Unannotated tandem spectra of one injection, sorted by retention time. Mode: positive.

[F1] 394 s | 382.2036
strong (>30%): 155.0155 191.1421
medium (5-30%): 117.0693 119.0607 133.0671 150.0795 175.1143 184.0483 192.1299 192.1632 210.0588 217.1197 249.0275 286.0454 310.1976 313.9353 329.9504 335.1914 337.1671 339.1595 343.1905 350.1662 357.1729 375.1913 382.2029
weak (<5%): 177.0866 289.9284 341.2297

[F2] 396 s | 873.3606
strong (>30%): 448.1760
medium (5-30%): 404.1867 449.1805
weak (<5%): 450.1735

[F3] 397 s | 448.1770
strong (>30%): 404.1848 405.1874 448.1725
medium (5-30%): 99.0809 107.0870 115.0769 121.0984 133.1035 139.0614 159.0436 163.1496 174.0980 175.1182 176.1322 195.1370 232.0403 285.0754 287.1971 393.1374 406.1938 427.3463
weak (<5%): 129.0725 211.0595 251.1858 253.2005 343.9925 367.3124 404.2837

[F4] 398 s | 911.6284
strong (>30%): 911.6310
medium (5-30%): 358.2310 577.1031
weak (<5%): 117.0677 193.1010 211.1120 292.8572 331.2078 404.1890 405.1392 405.2100 407.2379 430.0864 448.1851 450.1804 451.1723 481.3058 483.3040 486.3394 497.2231 543.1725 558.0755 625.3423 639.2642 713.3553 760.4315 893.2546 907.4205

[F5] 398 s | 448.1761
strong (>30%): 404.1835 448.1733
medium (5-30%): 157.0115 173.1322 181.1071 192.1101 210.1073 229.0795 232.0396 327.2295 405.1869 406.1860 445.3540
weak (<5%): 132.0946 157.1250 163.1152 180.0113 185.1348 218.2231 227.1057 252.2091 255.2162 279.0740 285.1432 287.1917 316.2355 330.2462 334.1326

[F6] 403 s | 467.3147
strong (>30%): 467.3121
medium (5-30%): 167.0773 167.9875 171.0770 179.9885 183.0964 233.0675 241.1913 245.1573 297.9033 331.1540 332.1672 339.1517 347.2232 357.1809 375.1425 375.1875 377.2069 386.3368 393.1961 403.1708 407.1447 464.3111
weak (<5%): 115.0805 341.1848 347.1610 356.1698 358.1678

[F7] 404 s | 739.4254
strong (>30%): 739.4230
medium (5-30%): 107.0833 124.0836 263.2156 264.2502 283.2674 294.7390 309.1435 336.0050 339.2541 349.1791 401.1124 441.2949 495.2742 541.0194 579.3487 591.1767 597.3907 599.4964 600.5193 643.0675 681.0471 730.2747 735.4286 736.6550
weak (<5%): 383.1304 534.1708 606.9521

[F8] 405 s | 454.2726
strong (>30%): 161.0981 239.1436 240.1481
medium (5-30%): 105.0726 143.0814 145.1010 148.0663 162.0962 165.0787 185.1023 203.1459 238.1029 261.0549 301.1822 341.1568 351.1476 355.2206 389.2657 393.2098 433.1145 433.2029 452.2662
weak (<5%): 193.1018

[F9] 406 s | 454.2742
strong (>30%): 239.1421
medium (5-30%): 157.1003 161.0947 162.1020 179.0677 235.1480 240.0505 240.1458 243.1263 280.0897 290.1232 292.0205 300.2141 306.9853 339.9614 340.1051 353.2506 354.2246 369.1972 407.2923 432.7560 451.1860
weak (<5%): 152.1063 415.1197

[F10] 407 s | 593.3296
strong (>30%): 593.3290
medium (5-30%): 126.0879 143.0844 145.1018 175.0983 179.0775 188.1085 283.1285 448.2618 483.2545 547.2831 555.0289
weak (<5%): 134.0109 177.0831 177.1083 207.0438 239.1512 258.1528 283.2733 295.1924 298.1351 353.2877 443.1306 462.7641 478.3443 493.0489 523.0615 586.2930

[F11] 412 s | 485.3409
strong (>30%): 99.0819 149.0922 150.1479 157.1215 187.1228 228.0999 271.2057 301.1854 310.0826 311.2902 331.2145 357.2327 371.2424 389.2514 399.1415 429.2800 447.2939
medium (5-30%): 105.0712 135.0905 261.2397 288.0591 289.1858 313.1945 318.2090 344.9975 351.2789 390.2490 430.9983

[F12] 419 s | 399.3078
strong (>30%): 341.1794 399.3077
medium (5-30%): 109.1006 115.9594 133.1031 133.9704 357.1518 358.1508 359.1946 360.1922 375.1639
weak (<5%): 97.9957 125.9919 209.0293 210.0572 229.8973 248.9174 266.0758 269.9313 279.1642 288.9248 307.1255 309.9518 311.1318 313.1523 331.9500 342.1789 376.1719

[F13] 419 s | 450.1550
strong (>30%): 135.0796
medium (5-30%): 136.0273 136.0852 269.1534 394.0868 450.1545
weak (<5%): 107.0515 119.0451 123.0129 131.0849 214.1339 224.1174 241.1197 260.0253 300.0515 301.1198 322.2073 330.2465 341.1305 355.1530 356.1255 358.1084 377.3226

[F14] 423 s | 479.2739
strong (>30%): 371.2111 479.2767
medium (5-30%): 100.9482 131.0760 137.0935 153.0545 175.1148 197.0787 207.1641 207.7969 225.0470 229.0804 236.1333 317.0897 325.2070 325.2326 350.1527 353.1999 359.1971 372.2303 375.1687 396.2097 461.3918 476.3313
weak (<5%): 205.1232 279.8016 341.1795 375.2251

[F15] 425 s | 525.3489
strong (>30%): 525.3499
weak (<5%): 117.0908 142.0441 169.0480 173.0789 174.1298 176.1331 231.0062 232.1283 233.1702 255.1552 257.2396 293.1760 295.1725 312.1784 314.2019 317.1641 331.2145 337.2838 349.1778 358.1464 372.2392 389.2498 390.2540 483.3701 487.3093 505.3231 522.3378

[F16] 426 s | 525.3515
strong (>30%): 525.3492
medium (5-30%): 97.0637 115.0780 157.0611 191.1427 193.0523 201.0453 226.1209 233.1667 241.1223 252.1588 253.1393 253.1621 331.2068 351.1214 359.2100 360.3033 389.2534 447.2834 472.1302 481.2900 482.3237 483.3551 484.3105 504.3214 505.3343 522.2933 523.2802

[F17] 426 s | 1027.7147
strong (>30%): 1027.7097
medium (5-30%): 104.0968 117.0878 233.1614 256.8234 402.3575 416.8446 465.1088 650.3519 662.3629 662.3999 665.3802 666.4019 696.5920 717.4417 722.9531 844.1540 895.2009 978.5861 1024.6193
weak (<5%): 347.2002 444.1756 543.3456 615.2090 723.3218 851.4548 885.3270 1024.4729

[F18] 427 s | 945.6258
strong (>30%): 341.1810 359.1905 643.4078 644.4054 661.4060
medium (5-30%): 342.1860 347.2034 360.1877 377.1987 378.2018 401.6804 648.1903 662.4173 663.4156
weak (<5%): 163.1512 321.0273 344.1612 374.9547 381.1921 469.3164 595.2850 622.1379 644.0076 645.4317 646.4038 647.3978 721.4507 942.3623

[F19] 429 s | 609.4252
strong (>30%): 307.2032
medium (5-30%): 197.1290 303.2379 308.2055 325.2142
weak (<5%): 175.1496 184.0743 237.8715 279.0864 304.1949 308.2576 309.2224 309.2565 311.2959 319.1964 323.2671 363.2550 393.2490 607.3572

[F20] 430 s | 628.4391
strong (>30%): 325.2133 326.2126
medium (5-30%): 193.1846 319.1871 325.1370 325.1577 327.2184 363.2901 392.1699 458.9887 561.0349 595.3495 625.0475
weak (<5%): 239.8820 242.1569 244.2064 285.0661 307.2260 312.3377 323.1858 325.3234 421.2352 422.1099 426.1483 519.2966 535.2220 584.3998 626.4255

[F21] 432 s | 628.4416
strong (>30%): 325.2133
medium (5-30%): 326.2180 327.2247
weak (<5%): 328.2355 343.2228

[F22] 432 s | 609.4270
strong (>30%): 307.2031
medium (5-30%): 305.2447 306.2480 308.2053
weak (<5%): 259.2494 309.2094

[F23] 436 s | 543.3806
strong (>30%): 117.0900 193.1396 233.1755 313.1980 331.2180 389.2508 447.2842 505.3253
medium (5-30%): 157.1197 175.1363 177.0772 229.0869 229.1337 273.1653 295.1683 311.2888 329.1958 363.2565 372.2487 387.2255 390.1922 390.2487 429.2647 445.3110 484.2409 485.2968 506.3495 541.3813

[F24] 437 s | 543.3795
strong (>30%): 117.0900 313.1981 331.2205 389.2516 447.2973 448.2945 505.3330
medium (5-30%): 97.0623 115.0744 124.1181 157.1029 175.1346 180.1048 193.0498 233.1847 330.1916 332.2022 353.2322 363.2422 371.2491 390.2625 414.8765 445.2706 446.7656 485.2043 503.3175 506.3261 528.4141

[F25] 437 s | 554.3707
strong (>30%): 554.3735
medium (5-30%): 331.2092 505.3452
weak (<5%): 117.0899 175.1371 178.1583 181.0939 189.0869 233.1731 234.1767 235.1455 273.1678 295.2007 299.1996 300.1872 313.1764 325.0464 327.1490 340.3218 389.2483 417.7714 420.1927 447.2990 448.2914 487.2665 537.3729 551.3586 551.8550

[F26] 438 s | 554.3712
strong (>30%): 554.3706
medium (5-30%): 389.2530
weak (<5%): 115.0773 123.1195 185.0541 186.1203 198.1070 233.1772 283.2630 304.1964 313.1945 331.2076 331.2455 340.3172 358.1189 366.3302 368.9776 372.2430 387.2315 447.2908 453.2912 497.2206 497.2924 498.2914 503.3161 506.3522 534.3444 551.8716

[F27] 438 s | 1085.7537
strong (>30%): 1085.7524
medium (5-30%): 326.2149 497.2704 666.6381 667.6331 781.9271 1030.7579
weak (<5%): 138.9030 347.1960 348.3060 353.2650 385.2156 407.3044 510.2812 512.1589 594.3066 632.0031 657.2242 667.4228 707.3860 707.4380 725.1741 782.9666 806.6003 1048.5632 1048.9230 1067.0424 1082.5159

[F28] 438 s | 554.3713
strong (>30%): 554.3723
medium (5-30%): 283.2668
weak (<5%): 123.1138 157.1075 175.1318 255.1579 262.1179 310.1919 311.2953 313.2050 314.1988 325.2066 340.3186 341.3284 351.1781 374.2165 383.1957 447.2924 479.1572 487.3212 497.2777 505.3382 506.3321 507.3499 537.5202 545.3655 551.3801 551.8690

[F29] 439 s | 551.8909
strong (>30%): 175.1327 313.1978 331.2083 340.3143 389.2493 447.2863 507.4732
medium (5-30%): 123.1258 133.0605 184.0704 229.1996 248.9930 261.0972 276.9199 311.0111 312.1755 340.3594 366.1310 409.3124 429.2842 430.2878 455.7371 505.3273 507.3244 534.9531 537.0527 545.4888 549.2551

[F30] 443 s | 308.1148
strong (>30%): 167.9914
medium (5-30%): 110.1051 136.0143 168.9731 169.9868 178.9903 201.1649 209.0888 254.8662
weak (<5%): 135.0784 166.9833 189.0332 211.0024 267.1326

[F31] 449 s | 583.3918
strong (>30%): 583.3926
weak (<5%): 102.0650 117.0874 120.0999 192.1047 205.1393 228.1430 234.1793 290.9274 331.2138 331.2448 366.3196 389.2366 392.2655 394.9676 447.2873 448.2787 454.2399 458.2236 463.2137 467.2977 506.3308 513.3558 539.9993 546.8742 558.0074 563.3748 565.4370

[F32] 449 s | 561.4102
strong (>30%): 115.0744 117.0892 157.1223 239.1436 240.1434 343.2092 367.2755
medium (5-30%): 99.0779 105.0667 106.0668 108.0870 118.1017 141.0675 149.1315 157.1593 159.1431 175.1259 180.1804 195.0984 233.1871 263.2139 289.0106 338.2878 360.2629 394.0938 464.2726 519.7762 559.3870

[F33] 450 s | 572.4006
strong (>30%): 117.0896 175.1326 233.1809 331.2072 389.2511 390.2568 447.2908 505.3300 563.3698
medium (5-30%): 100.0844 157.1202 197.1167 255.1534 266.1348 313.1926 367.2687 368.3483 371.2382 387.2309 390.3032 429.2823 448.3002 506.3376 545.3721 564.3849 565.3779 569.3619 570.3867

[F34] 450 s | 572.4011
strong (>30%): 389.2496 447.2899 505.3387
medium (5-30%): 101.0605 117.0926 157.1208 175.1300 233.1791 266.1382 275.2044 313.1960 329.2008 331.2014 332.2162 371.2391 372.2454 390.2491 415.2462 429.2863 445.2765 449.3028 488.3184 503.3203 506.3279 545.3621 563.3788 565.3740 569.3508

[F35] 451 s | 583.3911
strong (>30%): 583.3950
medium (5-30%): 389.2507
weak (<5%): 116.0794 167.1041 186.1295 211.0990 255.1555 259.2428 275.1694 287.2324 292.2115 331.2161 336.2374 339.1065 367.3435 369.2711 431.2271 432.1332 447.3205 468.3092 485.2541 487.3149 527.3812 558.0228 559.0283 561.3557 563.3644 564.3878

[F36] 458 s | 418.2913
strong (>30%): 418.2971
medium (5-30%): 103.0468 105.0688 128.1050 149.1385 165.0153 174.1095 204.1826 213.1293 232.0939 239.1420 253.1583 253.1880 260.0250 286.0385 306.1465 306.1739 307.1854 316.0896 317.0905 317.1958 334.1903 364.0807 364.1945 365.1230 374.0180
weak (<5%): 179.0887 342.1514

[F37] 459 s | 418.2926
strong (>30%): 364.0851 418.2971
medium (5-30%): 119.0428 120.0894 137.0580 147.1154 153.0558 155.0852 167.9941 175.1074 177.1555 189.0076 189.0845 193.1292 197.0954 235.1463 239.1248 254.1590 286.0289 287.1393 295.1926 306.1650 307.1717 316.0871 330.2578 339.8121 363.2142 416.2790

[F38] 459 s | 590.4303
strong (>30%): 99.0930 117.1002 175.1323 218.1448 262.1377 280.1462 332.2045 339.0907 358.1945 367.2642 418.2382 418.2965 473.1353 480.2496 529.3218 530.2999 530.3450 530.5613 530.6255 531.3481 588.3479
medium (5-30%): 166.1621 216.1143 277.2467 374.0003 414.2360 479.2487 549.2075

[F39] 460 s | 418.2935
strong (>30%): 418.2955
medium (5-30%): 197.0845 201.0631 241.0239 253.1569 304.1524 306.1734 307.1718 326.2379 331.1579 362.2465 364.0728 364.2526
weak (<5%): 361.2295 375.2630 416.3817

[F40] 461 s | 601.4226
strong (>30%): 117.0919 175.1356 233.1742 389.2530 409.2747 447.3013 503.3152 505.3344 506.3481 563.3792
medium (5-30%): 115.0798 157.1239 176.1362 184.0491 209.0869 257.1497 313.2049 331.2151 371.2468 389.2177 389.2925 391.2587 413.2150 445.2693 448.3120 487.3183 562.3799 564.3734

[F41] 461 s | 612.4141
strong (>30%): 612.4139
medium (5-30%): 389.2532
weak (<5%): 101.1017 135.0806 138.0702 157.0997 174.0822 176.1374 186.1264 215.1450 233.1833 251.0900 252.0913 285.2710 306.9006 313.1741 322.1952 328.2862 363.0951 410.2230 447.2923 448.3028 471.0765 481.3041 505.3309 558.0226 563.3704 571.1887

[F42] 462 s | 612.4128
strong (>30%): 612.4144
weak (<5%): 99.0801 117.0905 123.1194 127.0535 157.1210 175.1264 197.1104 226.1805 233.1762 251.1851 257.1557 273.1836 293.0679 323.2199 357.0637 371.2294 389.2561 413.2021 445.2648 447.2847 448.2880 505.3475 506.3329 563.3867 565.3986 578.3898 610.3540

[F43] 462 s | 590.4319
strong (>30%): 108.0866 117.0894 175.1296 233.1734 587.4102 588.3450 588.4131
medium (5-30%): 99.0789 115.0746 118.0942 157.1215 159.1106 174.1283 176.1388 179.1096 234.1718 281.1323 295.2105 309.2396 313.2129 331.2043 333.1083 349.2682 358.3094 468.2992 478.2321 531.3482 587.4763

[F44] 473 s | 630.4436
strong (>30%): 117.0905 175.1332 371.2452 389.2572 445.2787 447.2917 505.3326 563.3906 621.4167
medium (5-30%): 118.0933 157.1246 191.1420 215.1668 233.1749 267.1201 291.2151 313.2001 331.2068 332.2151 387.2292 390.2596 448.2913 449.2957 503.3198 506.3330 546.3659 564.3640 572.3881

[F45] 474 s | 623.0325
strong (>30%): 477.9881 540.0057 623.0323
medium (5-30%): 331.9563 351.9590 393.9690 413.9735 415.9693 455.9852 457.9800 475.9924 541.0076 558.0151
weak (<5%): 125.9905 287.9454 289.9446 291.9357 309.9518 329.9544 333.9516 354.9381 559.0208

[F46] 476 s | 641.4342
strong (>30%): 641.4310
weak (<5%): 99.0809 233.1788 242.8457 262.8556 269.1749 306.1562 317.0689 325.2120 331.2094 333.2763 389.2641 390.2516 432.3428 447.2910 450.2202 474.3498 505.3366 506.3448 510.3755 534.9610 563.3854 563.4689 564.3965 588.1395 589.4841 621.4194 622.4162

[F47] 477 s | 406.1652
strong (>30%): 155.0837 167.9953
medium (5-30%): 155.0283 160.1218 168.9973 175.1579 183.1169 203.1410 232.1302 239.1811 240.1823 262.0742 278.0770 335.1683 392.2826
weak (<5%): 156.0912 195.1280 208.1395 242.8514 249.9790 257.2269 288.1361 316.2501 377.0615 388.3369 403.4045 404.3874

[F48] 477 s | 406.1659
strong (>30%): 155.0837 167.9931 239.1738
medium (5-30%): 103.0516 150.0372 151.0263 161.0942 169.0023 169.9915 171.1158 197.1268 198.1330 229.1164 233.2286 240.1820 279.1947 283.1667 295.1604 319.2108 359.3248 360.2981 363.2793

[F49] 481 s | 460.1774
strong (>30%): 237.1284 356.1065
medium (5-30%): 105.0675 209.1311 222.1020 238.1287 293.1891 357.1133 460.1765
weak (<5%): 97.1005 103.0558 159.0846 179.9935 181.0914 194.1121 195.0885 252.0542 279.1789 326.0788 351.1725

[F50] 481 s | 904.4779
strong (>30%): 305.9820 306.9822 904.4846
medium (5-30%): 104.1092 228.8865 251.0060 269.0019 283.9989 285.0531 289.9897 295.1031 303.9899 304.9988 307.9718 435.1508 477.2733 542.3206 549.1592 738.5137 748.4352 786.4014
weak (<5%): 246.9093 331.0567 433.2946 597.4649 604.5479 709.4200 803.5270

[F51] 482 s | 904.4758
strong (>30%): 305.9800
medium (5-30%): 120.9653 146.9823 149.1325 306.9804 308.9935 338.2723 396.7091 477.1410 538.3359 635.4854 760.4786 804.5488 902.4933
weak (<5%): 206.0471 208.8863 306.0649 307.0993 451.3410 465.2395 502.2891 510.2989 604.5369 605.2734 619.4806 738.2534 902.1325 902.4446

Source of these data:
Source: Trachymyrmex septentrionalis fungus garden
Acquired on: maXis
This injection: material: fungus garden; latitude and longitude as deposited: 33.08 N, 81.77 W; extract: dichloromethane-methanol 2:1; method: reverse phase C18, ESI positive, maXis Q-TOF
Title: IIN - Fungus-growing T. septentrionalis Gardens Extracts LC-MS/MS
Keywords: Trachymyrmex septentrionalis, Fungus-growing ants
